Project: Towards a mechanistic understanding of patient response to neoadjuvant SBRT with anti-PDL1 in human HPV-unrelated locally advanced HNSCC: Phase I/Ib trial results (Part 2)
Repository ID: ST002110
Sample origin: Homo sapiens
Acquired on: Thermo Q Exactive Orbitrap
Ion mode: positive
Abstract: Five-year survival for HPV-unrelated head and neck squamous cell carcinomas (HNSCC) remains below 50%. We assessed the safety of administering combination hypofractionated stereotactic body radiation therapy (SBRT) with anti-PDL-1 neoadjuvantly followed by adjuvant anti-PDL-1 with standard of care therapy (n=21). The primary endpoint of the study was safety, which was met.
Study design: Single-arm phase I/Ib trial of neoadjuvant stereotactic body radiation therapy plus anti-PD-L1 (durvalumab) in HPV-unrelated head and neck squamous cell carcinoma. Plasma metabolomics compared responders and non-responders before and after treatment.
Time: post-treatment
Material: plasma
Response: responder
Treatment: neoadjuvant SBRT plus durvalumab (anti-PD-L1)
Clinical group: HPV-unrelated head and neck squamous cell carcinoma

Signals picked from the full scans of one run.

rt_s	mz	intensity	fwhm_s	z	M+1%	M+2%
259	136.022	3.3e4	13	-	-	-
259	116.107	3.2e4	5	-	-	-
259	118.065	3.1e4	3	-	-	-
259	101.010	4.0e4	40	-	-	-
260	81.053	2.7e4	9	-	-	-
260	112.519	1.9e5	2	-	-	-
261	198.978	3.4e4	3	-	-	-
261	159.989	3.3e4	5	-	-	-
261	99.080	2.7e4	5	-	-	-
261	191.001	3.2e4	3	-	-	-
262	164.067	3.8e4	2	-	-	-
262	389.988	3.1e4	9	-	-	-
262	142.123	2.9e4	12	-	-	-
262	138.055	2.6e4	3	-	-	-
262	114.066	3.0e4	4	-	-	-
262	166.943	2.7e4	4	-	-	-
263	94.065	3.3e4	12	-	-	-
263	116.082	2.9e4	9	-	-	-
263	99.092	2.9e4	5	-	-	-
263	142.098	2.6e4	2	-	-	-
263	112.520	2.0e5	4	-	-	-
263	132.035	8.2e4	2	-	-	-
263	157.994	7.6e4	3	-	-	-
263	128.971	2.9e4	4	-	-	-
263	109.989	2.8e4	3	-	-	-
265	132.035	6.6e4	4	-	-	-
265	233.138	2.9e4	3	-	-	-
265	164.001	2.8e4	2	-	-	-
265	354.285	3.2e4	12	-	-	-
265	143.107	3.0e4	2	-	-	-
265	293.884	2.9e4	6	-	-	-
265	169.960	2.7e4	6	-	-	-
265	136.925	2.5e4	2	-	-	-
265	179.991	2.4e4	3	-	-	-
265	139.924	2.4e4	3	-	-	-
266	128.118	5.4e4	15	-	-	-
266	325.881	2.6e4	3	-	-	-
266	296.863	3.5e4	21	-	-	-
267	110.522	2.8e5	5	-	-	-
267	105.520	3.4e4	16	-	-	-
267	86.084	3.1e4	28	-	-	-
267	153.033	2.5e4	4	-	-	-
267	112.520	1.6e5	14	-	-	-
267	335.908	3.3e4	3	-	-	-
267	233.138	3.0e4	2	-	-	-
267	117.102	2.6e4	4	-	-	-
267	171.138	3.0e4	8	-	-	-
267	158.081	2.6e4	6	-	-	-
267	114.066	2.5e4	4	-	-	-
267	189.087	2.2e4	4	-	-	-
269	152.071	2.6e4	4	-	-	-
270	117.934	2.6e4	7	-	-	-
270	135.080	2.6e4	5	-	-	-
270	97.065	2.9e4	2	-	-	-
270	137.096	2.9e4	9	-	-	-
271	88.004	3.5e4	6	-	-	-
271	109.022	1.7e5	10	-	-	-
271	99.092	2.3e4	4	-	-	-
271	201.991	3.2e4	8	-	-	-
271	112.076	2.7e4	4	-	-	-
272	489.958	2.3e4	2	-	-	-
272	227.200	2.3e4	3	-	-	-
272	110.522	1.8e5	3	-	-	-
272	232.154	3.3e4	11	-	-	-
272	85.028	2.6e4	6	-	-	-
272	221.994	2.2e4	1	-	-	-
272	195.138	2.2e4	4	-	-	-
272	192.990	2.1e4	3	-	-	-
273	72.044	3.1e4	8	-	-	-
273	151.075	3.0e4	24	-	-	-
273	181.033	2.4e4	3	-	-	-
274	166.981	2.6e4	3	-	-	-
274	310.021	3.2e4	12	-	-	-
274	193.999	2.9e4	12	-	-	-
274	127.087	2.7e4	13	-	-	-
274	389.988	2.6e4	7	-	-	-
274	121.966	2.5e4	9	-	-	-
275	110.522	1.5e5	2	-	-	-
275	281.922	2.7e4	3	-	-	-
275	148.933	2.7e4	10	-	-	-
275	233.138	2.6e4	10	-	-	-
275	110.009	2.6e4	4	-	-	-
275	217.959	2.6e4	4	-	-	-
275	204.989	2.6e4	3	-	-	-
275	163.970	2.4e4	3	-	-	-
275	83.085	2.4e4	12	-	-	-
275	96.515	3.7e4	23	-	-	-
275	133.097	2.7e4	8	-	-	-
275	221.994	2.7e4	3	-	-	-
275	118.065	2.2e4	4	-	-	-
276	117.965	2.5e4	8	-	-	-
276	159.084	2.4e4	4	-	-	-
276	129.054	2.8e4	10	-	-	-
276	72.044	2.7e4	2	-	-	-
276	489.958	2.3e4	5	-	-	-
277	142.086	3.1e4	13	-	-	-
277	97.065	2.4e4	6	-	-	-
278	332.917	2.4e4	3	-	-	-
278	209.154	2.4e4	5	-	-	-
278	91.050	3.5e4	28	-	-	-
278	354.285	3.1e4	4	-	-	-
278	170.985	2.8e4	5	-	-	-
278	69.070	2.6e4	4	-	-	-
278	94.065	2.6e4	2	-	-	-
278	320.887	2.5e4	6	-	-	-
278	141.102	2.5e4	3	-	-	-
278	213.185	2.3e4	3	-	-	-
278	144.024	2.2e4	5	-	-	-
279	139.039	2.8e4	11	-	-	-
279	101.096	2.1e4	4	-	-	-
279	115.039	2.0e4	3	-	-	-
280	267.901	2.8e4	4	-	-	-
280	173.984	2.7e4	14	-	-	-
280	68.993	2.5e4	3	-	-	-
280	111.080	2.5e4	15	-	-	-
280	174.976	2.0e4	2	-	-	-
280	75.935	2.8e4	20	-	-	-
280	311.895	2.1e4	3	-	-	-
280	70.013	1.9e4	4	-	-	-
281	135.080	2.5e4	12	-	-	-
281	163.940	2.2e4	8	-	-	-
281	109.022	8.8e4	8	-	-	-
281	128.971	3.0e4	21	-	-	-
281	127.112	2.7e4	16	-	-	-
281	187.008	2.7e4	4	-	-	-
281	85.028	2.7e4	13	-	-	-
281	129.091	2.2e4	3	-	-	-
282	252.943	2.8e4	8	-	-	-
282	169.960	2.6e4	11	-	-	-
282	137.096	2.6e4	6	-	-	-
282	125.060	2.5e4	13	-	-	-
283	125.964	6.4e4	12	-	-	-
283	107.950	2.9e4	20	-	-	-
283	152.071	2.9e4	17	-	-	-
283	155.933	2.7e4	11	-	-	-
283	229.011	2.6e4	12	-	-	-
283	118.943	2.6e4	2	-	-	-
283	290.977	2.5e4	5	-	-	-
283	306.917	2.3e4	3	-	-	-
284	153.938	3.6e4	3	-	-	-
284	189.997	2.3e4	5	-	-	-
284	135.117	2.3e4	6	-	-	-
284	172.985	2.2e4	6	-	-	-
285	121.028	2.0e4	3	-	-	-
286	198.978	3.0e4	26	-	-	-
286	148.933	3.0e4	8	-	-	-
286	233.138	2.9e4	8	-	-	-
286	202.974	2.9e4	3	-	-	-
286	293.884	2.6e4	3	-	-	-
286	138.055	2.5e4	20	-	-	-
286	114.073	2.2e4	4	-	-	-
286	113.096	2.1e4	3	-	-	-
286	115.039	2.8e4	5	-	-	-
286	287.888	2.2e4	4	-	-	-
287	99.014	1.2e5	8	-	-	-
288	135.080	2.5e4	4	-	-	-
288	159.102	2.2e4	3	-	-	-
288	163.940	2.1e4	3	-	-	-
288	311.895	2.4e4	2	-	-	-
289	116.524	2.8e4	4	-	-	-
289	267.901	2.4e4	4	-	-	-
289	163.998	2.2e4	5	-	-	-
289	99.014	8.8e4	3	-	-	-
289	124.097	3.1e4	9	-	-	-
289	130.123	2.5e4	4	-	-	-
289	285.909	2.5e4	5	-	-	-
289	118.943	2.4e4	3	-	-	-
289	94.065	2.4e4	12	-	-	-
289	389.988	2.3e4	3	-	-	-
289	106.520	2.2e4	3	-	-	-
290	252.943	2.6e4	3	-	-	-
290	209.154	2.5e4	6	-	-	-
290	188.998	2.2e4	2	-	-	-
291	118.527	3.2e4	13	-	-	-
291	153.033	2.9e4	10	-	-	-
291	229.011	2.5e4	2	-	-	-
291	135.117	2.5e4	9	-	-	-
292	169.960	2.8e4	11	-	-	-
292	159.965	2.7e4	6	-	-	-
292	160.986	3.2e4	7	-	-	-
292	127.087	2.9e4	19	-	-	-
292	202.974	2.9e4	2	-	-	-
292	86.084	2.6e4	4	-	-	-
292	187.931	2.3e4	3	-	-	-
292	193.999	1.9e4	2	-	-	-
292	201.991	3.0e4	5	-	-	-
292	149.988	2.6e4	3	-	-	-
292	159.006	2.6e4	7	-	-	-
292	217.954	2.4e4	3	-	-	-
294	97.065	2.8e4	18	-	-	-
294	332.916	2.7e4	3	-	-	-
296	202.974	2.9e4	4	-	-	-
296	157.097	2.2e4	3	-	-	-
297	204.989	2.6e4	5	-	-	-
297	86.084	2.1e4	3	-	-	-
297	183.138	2.1e4	4	-	-	-
297	310.022	2.1e4	5	-	-	-
297	172.169	2.5e4	3	-	-	-
297	195.138	2.5e4	17	-	-	-
297	185.153	3.2e4	7	-	-	-
297	205.045	2.7e4	12	-	-	-
297	221.994	2.6e4	5	-	-	-
297	70.492	2.4e4	5	-	-	-
298	88.004	3.3e4	2	-	-	-
298	115.039	2.6e4	6	-	-	-
298	126.091	2.3e4	2	-	-	-
